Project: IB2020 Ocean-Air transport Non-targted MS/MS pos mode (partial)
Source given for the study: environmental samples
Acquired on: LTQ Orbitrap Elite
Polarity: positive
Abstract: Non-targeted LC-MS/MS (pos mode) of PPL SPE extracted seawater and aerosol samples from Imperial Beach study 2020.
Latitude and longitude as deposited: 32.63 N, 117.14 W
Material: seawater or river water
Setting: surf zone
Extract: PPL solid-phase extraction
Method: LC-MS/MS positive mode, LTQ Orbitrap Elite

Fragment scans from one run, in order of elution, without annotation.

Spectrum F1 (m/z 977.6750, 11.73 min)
strong (>30%): 977.672
weak (<5%): 69.069 92.878 155.059 185.062 319.025 446.326 546.022 709.109 918.356

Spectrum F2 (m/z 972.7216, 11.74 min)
strong (>30%): 936.655 937.659
medium (5-30%): 133.147 138.881 142.869 214.968 215.945 320.018 867.257 938.641

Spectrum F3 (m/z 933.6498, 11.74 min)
strong (>30%): 933.644
weak (<5%): 933.801 933.877

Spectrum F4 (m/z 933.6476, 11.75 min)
strong (>30%): 933.645
weak (<5%): 933.801 933.878

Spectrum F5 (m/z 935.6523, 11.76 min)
strong (>30%): 933.644 935.650
weak (<5%): 933.803 933.878

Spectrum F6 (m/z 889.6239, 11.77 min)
strong (>30%): 889.619
weak (<5%): 889.766 889.836

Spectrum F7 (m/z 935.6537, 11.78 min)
strong (>30%): 935.650
medium (5-30%): 933.645
weak (<5%): 659.352 681.338

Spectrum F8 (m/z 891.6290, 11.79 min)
strong (>30%): 889.619 891.625
weak (<5%): 889.768 889.837

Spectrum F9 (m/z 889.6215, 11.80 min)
strong (>30%): 889.619
weak (<5%): 889.764 889.836

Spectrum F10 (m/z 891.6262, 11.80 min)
strong (>30%): 889.618 891.624

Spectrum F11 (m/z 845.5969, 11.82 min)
strong (>30%): 845.593

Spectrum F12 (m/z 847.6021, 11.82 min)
strong (>30%): 845.592 847.598

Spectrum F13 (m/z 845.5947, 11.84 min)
strong (>30%): 845.593
weak (<5%): 845.794

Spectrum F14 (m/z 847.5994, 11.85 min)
strong (>30%): 845.592 847.598
weak (<5%): 845.728 845.793

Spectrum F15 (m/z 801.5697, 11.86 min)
strong (>30%): 801.566

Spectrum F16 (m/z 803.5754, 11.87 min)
strong (>30%): 801.566 803.572

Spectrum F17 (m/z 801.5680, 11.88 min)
strong (>30%): 801.566

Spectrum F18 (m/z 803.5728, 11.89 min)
strong (>30%): 801.566 803.572
weak (<5%): 801.693 801.752

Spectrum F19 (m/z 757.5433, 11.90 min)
strong (>30%): 757.541
weak (<5%): 557.364

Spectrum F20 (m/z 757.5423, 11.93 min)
strong (>30%): 757.541
weak (<5%): 557.364

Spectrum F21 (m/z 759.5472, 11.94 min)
strong (>30%): 757.541 759.547

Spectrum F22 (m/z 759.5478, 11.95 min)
strong (>30%): 757.541 759.547

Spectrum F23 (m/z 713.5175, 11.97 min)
strong (>30%): 713.515

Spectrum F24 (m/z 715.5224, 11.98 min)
strong (>30%): 715.520
medium (5-30%): 713.514

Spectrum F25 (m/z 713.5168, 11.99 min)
strong (>30%): 713.514
weak (<5%): 513.338

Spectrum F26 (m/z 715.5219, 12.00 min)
strong (>30%): 715.521
medium (5-30%): 713.514

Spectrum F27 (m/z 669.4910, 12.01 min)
strong (>30%): 669.489

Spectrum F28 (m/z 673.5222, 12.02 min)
strong (>30%): 673.519
medium (5-30%): 672.498

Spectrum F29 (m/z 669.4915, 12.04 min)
strong (>30%): 669.489

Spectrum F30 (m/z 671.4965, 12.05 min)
strong (>30%): 670.492 671.495

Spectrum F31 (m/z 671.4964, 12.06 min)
strong (>30%): 670.492 671.495
weak (<5%): 670.588 670.634 671.637

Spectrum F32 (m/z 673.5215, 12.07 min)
strong (>30%): 672.498 673.519

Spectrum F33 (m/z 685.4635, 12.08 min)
strong (>30%): 227.200 323.015
medium (5-30%): 50.986 76.107 149.903 202.832 207.154 310.873 456.528 681.667

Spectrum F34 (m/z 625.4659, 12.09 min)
strong (>30%): 625.463

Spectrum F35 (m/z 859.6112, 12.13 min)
strong (>30%): 859.607
medium (5-30%): 149.856 169.972 277.138 591.588 659.426 660.426 661.427 725.443 852.342

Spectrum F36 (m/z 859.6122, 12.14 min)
strong (>30%): 859.608
weak (<5%): 659.431 660.436

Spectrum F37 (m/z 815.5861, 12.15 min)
strong (>30%): 815.582
medium (5-30%): 814.568

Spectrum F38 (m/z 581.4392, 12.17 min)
strong (>30%): 581.437

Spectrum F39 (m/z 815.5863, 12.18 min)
strong (>30%): 815.581
weak (<5%): 615.404 616.409 617.402 765.466 765.590 776.238

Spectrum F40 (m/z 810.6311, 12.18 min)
strong (>30%): 227.200 241.215
medium (5-30%): 555.219 556.223 581.238 582.239
weak (<5%): 95.913 482.947 610.333 625.470

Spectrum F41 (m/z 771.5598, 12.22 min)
strong (>30%): 771.555
weak (<5%): 93.876 122.937 215.105 219.933 299.912 352.659 368.219 374.071 491.044

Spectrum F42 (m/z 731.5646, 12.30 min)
strong (>30%): 731.562
weak (<5%): 729.537

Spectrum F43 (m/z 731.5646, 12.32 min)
strong (>30%): 731.562
weak (<5%): 729.537

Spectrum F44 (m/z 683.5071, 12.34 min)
strong (>30%): 683.504
weak (<5%): 483.327 484.333

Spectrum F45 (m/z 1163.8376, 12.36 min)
strong (>30%): 115.936 204.816 416.179 534.994 576.919 829.375 864.540 865.555 978.950 1150.542

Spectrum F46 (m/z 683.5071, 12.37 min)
strong (>30%): 683.505
weak (<5%): 483.328

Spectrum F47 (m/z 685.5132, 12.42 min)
strong (>30%): 685.510
weak (<5%): 484.328 485.332

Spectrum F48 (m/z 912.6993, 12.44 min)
strong (>30%): 227.200 255.231
medium (5-30%): 199.168 241.215 283.262
weak (<5%): 89.059 121.044 133.085 184.239 186.134

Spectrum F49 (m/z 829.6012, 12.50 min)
strong (>30%): 829.597
weak (<5%): 52.025 89.946 115.145 180.209 256.973 259.284 322.392 630.418 827.558

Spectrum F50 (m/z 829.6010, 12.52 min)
strong (>30%): 829.596
weak (<5%): 68.029 96.967 199.088 277.737 402.795 563.818 669.353 786.528 807.496

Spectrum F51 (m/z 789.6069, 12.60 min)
strong (>30%): 789.603
weak (<5%): 195.002 787.565

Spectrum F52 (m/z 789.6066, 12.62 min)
strong (>30%): 789.605
weak (<5%): 195.004 787.577

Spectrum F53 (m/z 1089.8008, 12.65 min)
strong (>30%): 1089.793
medium (5-30%): 128.973 432.667 523.450 561.079 711.702 754.615 789.534 790.526 849.986

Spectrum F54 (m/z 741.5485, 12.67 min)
strong (>30%): 741.546
weak (<5%): 541.370

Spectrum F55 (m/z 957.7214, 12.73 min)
strong (>30%): 657.453 658.455 659.460 957.717
medium (5-30%): 73.899 188.084 211.021 438.008 467.527 800.247

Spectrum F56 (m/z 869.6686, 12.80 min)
strong (>30%): 569.400 570.403 869.659
medium (5-30%): 571.405
weak (<5%): 173.159 222.243 245.787 454.501 555.776 619.330

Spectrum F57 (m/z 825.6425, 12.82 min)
strong (>30%): 525.373 526.377 825.633
medium (5-30%): 527.378
weak (<5%): 141.033 560.370 630.770 643.602 781.572 824.033

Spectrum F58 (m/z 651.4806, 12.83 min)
strong (>30%): 651.477

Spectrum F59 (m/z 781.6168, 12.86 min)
strong (>30%): 481.348 781.614
medium (5-30%): 482.352
weak (<5%): 227.200 285.241 555.214 556.403

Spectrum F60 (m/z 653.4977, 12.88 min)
strong (>30%): 653.494
